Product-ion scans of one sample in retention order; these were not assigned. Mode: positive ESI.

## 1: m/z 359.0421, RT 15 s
DOMINANT (>70%):
269.0475
MAJOR (30-70%):
199.9884, 301.0370, 359.0423
MINOR (10-30%):
132.0010, 204.0235, 255.0300, 257.0477, 270.0503
TRACE (<10%):
112.8943, 126.9730, 134.0157, 138.0517, 146.0171, 160.0337, 175.0444, 189.0597, 226.0069, 243.0323, 271.0627, 283.0246, 287.0545, 302.0426, 315.0534

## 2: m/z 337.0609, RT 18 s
DOMINANT (>70%):
337.0608
MAJOR (30-70%):
132.0017, 146.0175, 203.0754, 204.0224, 279.0549
MINOR (10-30%):
138.0511, 175.0443, 178.0068, 233.0486, 235.0665, 261.0470
TRACE (<10%):
103.9846, 145.9823, 160.0335, 164.0271, 182.0395, 189.0606, 190.0069, 191.0749, 203.0423, 205.0264, 217.0546, 221.0491, 221.0875, 247.0630, 280.0593, 293.0719

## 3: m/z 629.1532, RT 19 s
DOMINANT (>70%):
337.0613
MINOR (10-30%):
315.0789, 338.0645

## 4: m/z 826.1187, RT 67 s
DOMINANT (>70%):
622.0273
MINOR (10-30%):
188.0689, 205.0958, 623.0261
TRACE (<10%):
146.0592, 189.0712, 249.0581

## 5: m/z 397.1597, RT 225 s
DOMINANT (>70%):
397.1587
TRACE (<10%):
234.1481, 361.1840

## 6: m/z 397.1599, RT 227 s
DOMINANT (>70%):
397.1599
TRACE (<10%):
232.1676, 331.1745, 361.1793

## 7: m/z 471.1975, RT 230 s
DOMINANT (>70%):
471.1956
MINOR (10-30%):
156.0754, 353.0888
TRACE (<10%):
218.0190, 435.2308, 468.2541

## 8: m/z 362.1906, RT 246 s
DOMINANT (>70%):
362.1896
MAJOR (30-70%):
123.0072, 245.0759

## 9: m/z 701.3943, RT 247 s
DOMINANT (>70%):
701.3918
MINOR (10-30%):
644.0108
TRACE (<10%):
80.9487, 645.0157

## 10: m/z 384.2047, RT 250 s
DOMINANT (>70%):
384.2030
TRACE (<10%):
89.0594, 331.2111

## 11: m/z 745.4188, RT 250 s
DOMINANT (>70%):
745.4186

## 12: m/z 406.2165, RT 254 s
DOMINANT (>70%):
406.2182
MINOR (10-30%):
246.1833
TRACE (<10%):
403.2096

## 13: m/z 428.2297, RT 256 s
DOMINANT (>70%):
428.2299
TRACE (<10%):
89.0585, 174.0694, 175.0309, 425.2203, 425.7234, 426.2196

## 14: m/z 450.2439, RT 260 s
DOMINANT (>70%):
450.2430
TRACE (<10%):
133.0862, 188.1028, 233.0695, 277.0994, 447.2380, 447.7364

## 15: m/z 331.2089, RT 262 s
DOMINANT (>70%):
331.2075
MAJOR (30-70%):
255.1119
MINOR (10-30%):
227.1167
TRACE (<10%):
172.0714, 194.0963, 212.0960, 227.0845, 228.1168, 239.0918, 240.0879, 241.0926, 256.1188, 268.0804, 283.1122, 301.1129, 329.1988

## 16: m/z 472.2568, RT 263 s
DOMINANT (>70%):
472.2561
TRACE (<10%):
133.0844, 144.0770, 177.1117, 290.2115, 452.2537, 469.2043, 469.2512, 469.7524

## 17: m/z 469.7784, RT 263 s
DOMINANT (>70%):
133.0850, 196.0830, 290.2094, 468.2437
MAJOR (30-70%):
467.1866

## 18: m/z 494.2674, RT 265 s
DOMINANT (>70%):
494.2692
TRACE (<10%):
133.0823, 142.9381, 144.0784, 174.0738, 320.1285, 321.1232, 332.2178, 491.1584, 491.2558, 491.7626, 492.1631, 492.2977

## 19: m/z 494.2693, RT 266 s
DOMINANT (>70%):
494.2690
MINOR (10-30%):
491.1591
TRACE (<10%):
89.0599, 300.1937, 316.1569, 320.1312, 332.2191, 350.2282, 491.2635, 492.1637, 492.2603, 492.2992

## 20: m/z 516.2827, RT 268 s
DOMINANT (>70%):
516.2826
TRACE (<10%):
133.0849, 355.0404, 513.2794, 513.7770, 514.2677, 514.7720

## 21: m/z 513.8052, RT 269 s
DOMINANT (>70%):
511.3223, 512.2922
MAJOR (30-70%):
89.0605, 133.0863, 277.0991, 355.0384, 385.0503, 476.1830

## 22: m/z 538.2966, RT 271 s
DOMINANT (>70%):
538.2963
TRACE (<10%):
89.0589, 133.0832, 142.9361, 177.1088, 188.9156, 535.7759, 536.2804

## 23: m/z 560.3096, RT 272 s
DOMINANT (>70%):
560.3090
TRACE (<10%):
89.0579, 133.0819, 177.1105, 387.2159, 557.3026, 557.7972, 558.2909

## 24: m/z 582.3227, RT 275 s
DOMINANT (>70%):
582.3221
TRACE (<10%):
371.1687, 579.3083, 580.3166

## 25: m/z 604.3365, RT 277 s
DOMINANT (>70%):
604.3336
TRACE (<10%):
89.0590, 299.1360, 330.9052, 601.3409

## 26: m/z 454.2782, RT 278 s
DOMINANT (>70%):
454.2808
MAJOR (30-70%):
290.2113
TRACE (<10%):
140.0636, 291.2136, 308.2266, 309.2218, 434.2596, 436.2718

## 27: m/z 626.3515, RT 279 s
DOMINANT (>70%):
623.0334, 626.3486
MINOR (10-30%):
541.0098, 624.0347
TRACE (<10%):
133.0831, 477.9879, 478.9911, 542.0186, 622.0267

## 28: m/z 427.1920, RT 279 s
DOMINANT (>70%):
427.1928
MINOR (10-30%):
424.2692
TRACE (<10%):
425.2288

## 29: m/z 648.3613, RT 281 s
DOMINANT (>70%):
648.3618
TRACE (<10%):
80.9455, 89.0585, 158.9611, 245.1170, 645.8481

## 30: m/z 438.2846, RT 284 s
DOMINANT (>70%):
274.2152, 438.2853
MINOR (10-30%):
275.2213, 292.2263
TRACE (<10%):
140.0663, 206.9407, 293.2268

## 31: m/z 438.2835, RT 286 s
DOMINANT (>70%):
274.2146, 438.2855
MINOR (10-30%):
275.2163, 292.2271
TRACE (<10%):
140.0692, 214.9140, 272.1996

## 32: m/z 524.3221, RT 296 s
DOMINANT (>70%):
524.3219
MAJOR (30-70%):
360.2505
MINOR (10-30%):
378.2670
TRACE (<10%):
300.8516, 361.2567, 492.2954, 521.2608, 522.2754

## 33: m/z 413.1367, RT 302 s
DOMINANT (>70%):
142.9369
MINOR (10-30%):
253.1976
TRACE (<10%):
134.1016, 135.1162, 145.0998, 160.9469, 197.1309, 198.1356, 213.1627, 271.2090

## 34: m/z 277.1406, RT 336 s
DOMINANT (>70%):
201.0464
MAJOR (30-70%):
219.0564
MINOR (10-30%):
173.0501, 202.0469, 277.1380
TRACE (<10%):
84.9580, 194.9315, 220.0580

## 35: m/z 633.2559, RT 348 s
DOMINANT (>70%):
299.1376
MAJOR (30-70%):
633.2574
MINOR (10-30%):
255.1110, 300.1423, 327.1342, 427.1505, 429.1625
TRACE (<10%):
190.0849, 205.0950, 229.0985, 271.1101, 285.1221, 286.1303, 301.1202, 315.1357, 317.1120, 326.1256, 328.1365, 399.1503, 411.1566, 428.1518, 430.1723

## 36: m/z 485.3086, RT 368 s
DOMINANT (>70%):
485.3087
MINOR (10-30%):
483.2883
TRACE (<10%):
133.0656

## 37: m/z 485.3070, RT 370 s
DOMINANT (>70%):
485.3079
MINOR (10-30%):
483.2998
TRACE (<10%):
80.9476, 134.9987, 161.0924

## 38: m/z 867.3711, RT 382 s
DOMINANT (>70%):
453.1668
MINOR (10-30%):
454.1700, 455.1678
TRACE (<10%):
437.1903

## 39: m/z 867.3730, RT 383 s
DOMINANT (>70%):
453.1674
MINOR (10-30%):
454.1700, 455.1685
TRACE (<10%):
437.1941, 456.1728

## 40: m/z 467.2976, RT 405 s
DOMINANT (>70%):
467.2968
MINOR (10-30%):
465.2800
TRACE (<10%):
409.1933

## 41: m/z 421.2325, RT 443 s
DOMINANT (>70%):
419.1830, 421.2328
MAJOR (30-70%):
146.9814, 221.0527, 321.1427
MINOR (10-30%):
203.0433, 322.1467
TRACE (<10%):
141.0886, 285.1146

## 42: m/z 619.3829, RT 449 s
DOMINANT (>70%):
540.0061
MAJOR (30-70%):
477.9879
MINOR (10-30%):
331.9514, 393.9684, 415.9738, 455.9895, 475.9908, 558.0165
TRACE (<10%):
125.9907, 269.9336, 287.9467, 289.9431, 311.9492, 333.9519, 351.9619, 353.9551, 395.9684, 413.9769, 416.9535, 439.3254, 457.9844, 478.9850, 541.0081, 559.0264, 617.3674, 617.8604

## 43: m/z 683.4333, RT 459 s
DOMINANT (>70%):
683.4328
MINOR (10-30%):
385.1812
TRACE (<10%):
345.2324

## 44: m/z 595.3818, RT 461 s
DOMINANT (>70%):
595.3815
TRACE (<10%):
111.0425, 237.1053, 321.1180, 353.2642, 592.4007

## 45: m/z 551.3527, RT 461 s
DOMINANT (>70%):
551.3552
TRACE (<10%):
80.9466, 109.0982, 353.2595, 385.1781, 465.2392

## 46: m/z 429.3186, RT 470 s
DOMINANT (>70%):
429.3185
MINOR (10-30%):
311.2928
TRACE (<10%):
121.0973, 312.2940, 343.2260

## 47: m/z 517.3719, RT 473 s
DOMINANT (>70%):
517.3730
TRACE (<10%):
317.1995, 343.2218, 345.2371, 481.3051

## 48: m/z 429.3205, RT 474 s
DOMINANT (>70%):
429.3187
MINOR (10-30%):
311.2925
TRACE (<10%):
80.9466, 147.1149, 315.1848, 427.2103

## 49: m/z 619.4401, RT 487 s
DOMINANT (>70%):
540.0053, 619.4382
MINOR (10-30%):
393.9701, 415.9688, 455.9868, 475.9958, 477.9909, 558.0188
TRACE (<10%):
125.9895, 247.9340, 248.9771, 287.9459, 289.9469, 290.9241, 291.9364, 311.9470, 329.9551, 331.9550, 333.9514, 351.9609, 352.9469, 353.9557, 373.9583, 391.9766, 395.9693, 413.9785, 457.9815, 541.0035

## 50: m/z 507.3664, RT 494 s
DOMINANT (>70%):
507.3663
MAJOR (30-70%):
339.2499, 340.2535
MINOR (10-30%):
331.2210, 453.2153, 504.3333, 505.3539

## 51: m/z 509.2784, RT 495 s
DOMINANT (>70%):
509.2802
MINOR (10-30%):
339.2511, 507.3685
TRACE (<10%):
123.0402, 294.2425, 340.2517, 395.1709, 453.2181, 454.2139, 507.3017

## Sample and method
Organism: Homo sapiens
MS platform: maXis
Preparation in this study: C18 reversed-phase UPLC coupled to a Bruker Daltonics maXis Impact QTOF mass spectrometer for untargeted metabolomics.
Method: C18 RP-UPLC, Bruker maXis Impact
Title: ONR Fecal match - ONR Plasma match
